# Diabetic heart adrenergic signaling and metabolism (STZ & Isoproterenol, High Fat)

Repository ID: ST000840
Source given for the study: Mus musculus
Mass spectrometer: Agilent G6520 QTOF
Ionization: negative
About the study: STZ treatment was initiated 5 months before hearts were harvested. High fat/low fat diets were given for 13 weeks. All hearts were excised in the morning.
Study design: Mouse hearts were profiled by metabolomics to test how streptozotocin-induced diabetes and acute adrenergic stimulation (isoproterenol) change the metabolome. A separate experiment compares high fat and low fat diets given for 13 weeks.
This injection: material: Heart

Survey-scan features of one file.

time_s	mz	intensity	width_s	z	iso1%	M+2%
772	248.045	7.3e2	10	-	-	-
772	445.243	7.1e2	7	-	-	-
773	637.348	9.2e2	78	-	-	-
773	192.070	8.6e2	32	-	-	-
773	636.212	7.2e2	53	-	-	-
773	591.332	7.0e2	26	-	-	-
775	472.251	1.0e3	76	-	-	-
776	527.273	7.2e2	8	-	-	-
777	116.966	1.4e3	8	-	-	-
777	326.029	1.0e3	16	-	-	-
777	529.285	9.4e2	10	-	-	-
777	391.277	8.8e2	9	-	-	-
777	176.983	8.1e2	52	-	-	-
777	146.029	7.9e2	97	-	-	-
777	474.259	7.0e2	7	-	-	-
779	310.906	9.6e2	18	-	-	-
779	691.976	8.2e2	29	-	-	-
779	591.340	7.2e2	7	-	-	-
779	504.295	6.9e2	8	-	-	-
780	488.278	1.2e3	51	-	-	-
781	257.821	1.1e3	139	-	-	-
781	219.847	1.0e3	42	-	-	-
781	531.295	7.5e2	26	-	-	-
781	288.071	6.9e2	11	-	-	-
782	276.052	1.3e3	55	-	-	-
782	491.270	9.2e2	29	-	-	-
784	198.957	9.3e2	25	-	-	-
784	475.296	8.7e2	10	-	-	-
785	448.268	8.6e2	27	-	-	-
785	408.279	6.9e2	7	-	-	-
787	421.226	1.0e3	45	-	-	-
787	289.063	9.8e2	6	-	-	-
787	177.036	8.4e2	20	-	-	-
787	445.238	8.1e2	13	-	-	-
787	607.376	6.9e2	11	-	-	-
787	120.039	6.8e2	60	-	-	-
788	517.281	1.3e3	21	-	-	-
789	389.122	1.3e3	32	-	-	-
789	275.101	8.7e2	10	-	-	-
789	219.850	7.5e2	6	-	-	-
